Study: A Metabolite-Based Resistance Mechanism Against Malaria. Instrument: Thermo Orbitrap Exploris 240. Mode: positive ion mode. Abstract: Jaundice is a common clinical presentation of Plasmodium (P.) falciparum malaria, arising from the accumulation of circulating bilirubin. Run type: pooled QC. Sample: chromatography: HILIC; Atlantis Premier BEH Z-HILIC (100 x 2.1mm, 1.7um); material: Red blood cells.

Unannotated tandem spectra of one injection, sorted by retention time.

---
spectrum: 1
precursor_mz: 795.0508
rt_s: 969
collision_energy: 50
peaks:
  84.3774: 879
  87.6719: 979
  121.7375: 858
  446.9450: 867
  663.3352: 999

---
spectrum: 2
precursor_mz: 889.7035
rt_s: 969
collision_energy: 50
peaks:
  614.9139: 999

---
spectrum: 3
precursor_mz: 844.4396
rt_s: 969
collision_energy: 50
peaks:
  654.3564: 999

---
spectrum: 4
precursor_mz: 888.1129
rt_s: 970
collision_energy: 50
peaks:
  110.0715: 999
  120.0805: 697
  129.1023: 347
  197.8142: 280
  347.9754: 340
  472.7749: 286

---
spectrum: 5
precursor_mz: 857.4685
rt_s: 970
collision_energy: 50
peaks:
  725.9307: 999

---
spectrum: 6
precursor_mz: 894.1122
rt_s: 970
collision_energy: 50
peaks:
  467.1940: 683
  557.3572: 702
  654.3580: 823
  737.3840: 754
  767.4504: 999
  844.5427: 742
  886.4581: 743

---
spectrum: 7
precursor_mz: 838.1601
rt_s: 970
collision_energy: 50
peaks:
  110.0714: 999
  129.1024: 373
  301.8179: 432
  574.1045: 370
  614.0153: 364
  614.2570: 471
  628.8927: 388
  812.2954: 401

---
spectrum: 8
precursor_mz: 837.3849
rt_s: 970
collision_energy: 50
peaks:
  94.3473: 199
  94.3634: 296
  110.0710: 999
  152.3513: 228
  228.4301: 254
  550.3646: 208
  689.5547: 198

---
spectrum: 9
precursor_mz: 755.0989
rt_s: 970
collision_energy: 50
peaks:
  127.6034: 800
  206.9164: 860
  250.3626: 864
  404.6847: 931
  688.0977: 999

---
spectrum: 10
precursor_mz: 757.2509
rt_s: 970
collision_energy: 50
peaks:
  467.1861: 504
  527.7999: 380
  538.2256: 396
  553.3118: 699
  582.2974: 327
  637.3337: 585
  654.3624: 999
  671.3657: 316
  693.3911: 354

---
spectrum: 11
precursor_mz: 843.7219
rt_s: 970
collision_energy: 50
peaks:
  476.2625: 489
  654.3620: 999
  749.4357: 652
  767.4420: 958

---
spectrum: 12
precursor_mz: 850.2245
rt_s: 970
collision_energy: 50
peaks:
  570.3259: 859
  593.2745: 999

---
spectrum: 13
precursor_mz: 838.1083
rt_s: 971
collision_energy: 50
peaks:
  91.9820: 800
  95.9752: 708
  110.0714: 999
  120.0819: 809
  142.1378: 759
  267.8514: 675
  466.3029: 660
  479.3327: 680

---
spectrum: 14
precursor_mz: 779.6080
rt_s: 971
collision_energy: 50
peaks:
  711.4095: 999
  773.1420: 970

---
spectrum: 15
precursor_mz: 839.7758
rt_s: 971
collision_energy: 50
peaks:
  102.7194: 119
  108.4395: 134
  110.0711: 999
  120.0810: 354
  125.7682: 132
  129.1020: 211
  177.3413: 133

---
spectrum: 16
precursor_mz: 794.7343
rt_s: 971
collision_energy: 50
peaks:
  110.0711: 999
  226.9486: 632
  249.8872: 579
  371.3247: 555
  443.9262: 696
  621.4382: 676
  726.4147: 610
  791.7365: 609

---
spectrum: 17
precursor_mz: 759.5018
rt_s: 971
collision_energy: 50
peaks:
  654.3724: 999

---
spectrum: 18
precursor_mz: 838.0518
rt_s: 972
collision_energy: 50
peaks:
  110.0715: 999
  279.7228: 633
  315.7520: 639
  346.7025: 622
  382.0108: 519

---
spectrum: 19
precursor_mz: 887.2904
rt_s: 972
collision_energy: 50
peaks:
  110.0715: 999
  129.1024: 429
  145.0665: 294
  158.9414: 266

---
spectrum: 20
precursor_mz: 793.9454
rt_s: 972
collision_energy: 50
peaks:
  84.0804: 999
  94.1971: 666

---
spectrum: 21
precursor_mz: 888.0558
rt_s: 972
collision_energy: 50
peaks:
  110.0714: 999
  120.0814: 412
  129.1026: 339

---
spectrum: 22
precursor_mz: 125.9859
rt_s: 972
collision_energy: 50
peaks:
  42.6872: 315
  55.7935: 300
  64.1137: 373
  108.0448: 999
  119.5615: 275
  121.2011: 283

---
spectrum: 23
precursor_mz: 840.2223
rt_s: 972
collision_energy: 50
peaks:
  654.3449: 823
  767.4401: 999

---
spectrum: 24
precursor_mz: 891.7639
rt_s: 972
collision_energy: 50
peaks:
  545.2976: 602
  552.2751: 557
  553.3094: 685
  593.1536: 563
  654.3549: 946
  767.4386: 999

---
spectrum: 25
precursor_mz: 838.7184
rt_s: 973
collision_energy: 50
peaks:
  110.0709: 999
  120.0808: 377
  121.4852: 195
  351.1964: 221

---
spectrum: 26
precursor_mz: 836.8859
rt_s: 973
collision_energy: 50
peaks:
  110.0712: 999
  120.0806: 254
  214.8999: 261
  243.1750: 256

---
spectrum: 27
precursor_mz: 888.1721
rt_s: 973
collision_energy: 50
peaks:
  110.0715: 999
  116.8710: 208
  120.0815: 287
  129.1027: 358
  144.9245: 216
  320.7195: 234
  370.7947: 218

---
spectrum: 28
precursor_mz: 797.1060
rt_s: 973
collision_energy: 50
peaks:
  467.1890: 354
  524.2505: 308
  553.3078: 390
  607.3525: 247
  636.8499: 335
  637.3286: 330
  654.3552: 842
  655.3605: 451
  656.3680: 271
  693.3814: 421
  749.4446: 458
  767.4440: 999
  768.4424: 476
  772.4240: 348

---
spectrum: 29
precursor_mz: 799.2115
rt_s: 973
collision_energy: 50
peaks:
  488.4519: 726
  767.4424: 999
  784.3770: 781

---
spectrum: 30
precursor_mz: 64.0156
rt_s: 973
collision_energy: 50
peaks:
  50.8612: 999
  62.4602: 821

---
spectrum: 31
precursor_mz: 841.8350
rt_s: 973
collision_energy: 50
peaks:
  466.2769: 411
  467.1882: 375
  524.2461: 392
  538.2231: 388
  553.3063: 635
  637.3370: 387
  654.3588: 944
  655.3650: 527
  656.3683: 418
  749.4462: 538
  767.4409: 999
  768.4479: 465
  772.4303: 439
  820.4891: 522

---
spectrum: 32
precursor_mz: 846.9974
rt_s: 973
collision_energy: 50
peaks:
  444.7030: 999

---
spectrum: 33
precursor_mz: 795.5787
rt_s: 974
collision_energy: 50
peaks:
  84.0806: 519
  86.0965: 396
  110.0713: 999
  120.0810: 278
  615.5579: 314

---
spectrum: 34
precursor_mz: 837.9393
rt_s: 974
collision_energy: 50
peaks:
  110.0716: 999
  120.0809: 361
  129.1023: 311
  181.8560: 256
  185.9723: 306
  511.5562: 282
  589.2784: 279
  757.5698: 322

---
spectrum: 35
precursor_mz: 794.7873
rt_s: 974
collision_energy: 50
peaks:
  84.0809: 988
  97.9275: 711
  138.5849: 856
  147.4977: 772
  204.5504: 816
  228.4340: 876
  426.3719: 999

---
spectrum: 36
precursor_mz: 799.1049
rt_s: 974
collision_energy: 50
peaks:
  444.6868: 496
  471.2620: 580
  654.3614: 999
  758.5582: 718
  796.1515: 650

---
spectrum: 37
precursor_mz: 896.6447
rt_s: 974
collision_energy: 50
peaks:
  616.1633: 599
  623.3134: 736
  654.3627: 659
  728.4173: 647
  882.1655: 914
  893.7601: 999

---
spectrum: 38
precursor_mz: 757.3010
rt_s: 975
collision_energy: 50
peaks:
  417.2164: 415
  417.6171: 305
  427.7439: 399
  455.3424: 313
  467.1849: 589
  482.2660: 325
  546.2522: 339
  553.3088: 592
  554.2887: 379
  593.3318: 479
  637.3014: 350
  654.3597: 999
  705.9025: 357

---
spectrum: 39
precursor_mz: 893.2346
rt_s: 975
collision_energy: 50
peaks:
  602.3488: 560
  654.3621: 999
  721.4191: 451
  767.4515: 786
  772.4279: 590
  820.4833: 591
  866.5128: 924

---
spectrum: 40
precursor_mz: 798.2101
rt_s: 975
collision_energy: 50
peaks:
  441.5941: 999

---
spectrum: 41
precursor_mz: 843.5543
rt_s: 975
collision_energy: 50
peaks:
  654.3577: 999
  749.4415: 973
  767.4431: 885
  834.9067: 948

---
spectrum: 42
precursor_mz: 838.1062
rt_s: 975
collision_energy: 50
peaks:
  110.0712: 999
  120.0805: 732
  129.1022: 798
  247.8519: 654
  270.0104: 693
  390.3528: 623
  489.9474: 582
  711.7288: 626

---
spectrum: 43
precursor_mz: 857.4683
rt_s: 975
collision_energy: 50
peaks:
  686.7358: 758
  726.4427: 800
  764.0571: 908
  770.9257: 863
  789.9719: 999

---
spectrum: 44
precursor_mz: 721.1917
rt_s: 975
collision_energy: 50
peaks:
  631.0134: 999

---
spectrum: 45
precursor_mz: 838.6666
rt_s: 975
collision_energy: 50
peaks:
  104.1011: 255
  110.0713: 999
  120.0813: 363
  129.1020: 566
  136.0757: 353
  165.0530: 257
  216.8384: 324
  485.2386: 306
  496.3039: 344

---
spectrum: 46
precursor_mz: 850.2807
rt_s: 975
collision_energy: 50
peaks:
  414.5714: 941
  523.0045: 987
  765.2762: 999

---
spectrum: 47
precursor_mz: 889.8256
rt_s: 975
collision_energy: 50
peaks:
  696.7833: 607
  767.4460: 999
  772.4297: 838

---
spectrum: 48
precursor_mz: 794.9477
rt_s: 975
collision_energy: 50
peaks:
  110.0710: 999
  301.8493: 467
  579.0300: 535
  639.1809: 477

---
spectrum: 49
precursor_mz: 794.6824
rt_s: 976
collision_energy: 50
peaks:
  110.0712: 999
  155.2008: 633
  314.2089: 568
  781.8138: 805

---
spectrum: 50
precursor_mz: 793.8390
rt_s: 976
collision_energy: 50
peaks:
  94.0337: 935
  103.6582: 999
  133.0484: 939
  228.4352: 995

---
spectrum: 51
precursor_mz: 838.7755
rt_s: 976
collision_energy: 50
peaks:
  110.0712: 999
  129.1027: 222
  274.9340: 218
  559.5599: 261

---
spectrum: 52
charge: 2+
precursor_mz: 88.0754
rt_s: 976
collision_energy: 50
peaks:
  43.0179: 130
  43.0543: 159
  46.6189: 98
  70.0653: 488
  78.8811: 96
  79.8883: 116
  88.0756: 999
  93.3607: 107
  126.0923: 109

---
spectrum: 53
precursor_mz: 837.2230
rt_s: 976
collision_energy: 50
peaks:
  110.0713: 999
  131.8522: 180
  151.0041: 182
  214.0326: 203
  277.7131: 193
  348.0252: 207
  474.1603: 185
  822.9775: 220

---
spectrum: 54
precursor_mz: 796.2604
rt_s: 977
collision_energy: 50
peaks:
  654.3655: 689
  767.4456: 999

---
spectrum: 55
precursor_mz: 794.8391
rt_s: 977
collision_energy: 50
peaks:
  84.0807: 502
  94.2243: 426
  96.0276: 440
  110.0707: 999
  138.1865: 428

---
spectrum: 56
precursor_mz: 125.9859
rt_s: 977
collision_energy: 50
peaks:
  54.0042: 480
  84.9600: 999
  108.0444: 966

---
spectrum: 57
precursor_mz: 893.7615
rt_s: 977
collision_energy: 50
peaks:
  445.2063: 411
  553.3167: 550
  636.8487: 458
  654.3613: 487
  767.4462: 999
  814.4338: 442
  820.4761: 504

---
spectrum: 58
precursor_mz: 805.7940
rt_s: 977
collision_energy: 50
peaks:
  524.2575: 999

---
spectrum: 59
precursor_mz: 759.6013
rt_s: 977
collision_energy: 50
peaks:
  655.3724: 497
  757.3049: 999

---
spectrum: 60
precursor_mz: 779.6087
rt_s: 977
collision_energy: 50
peaks:
  449.7723: 999
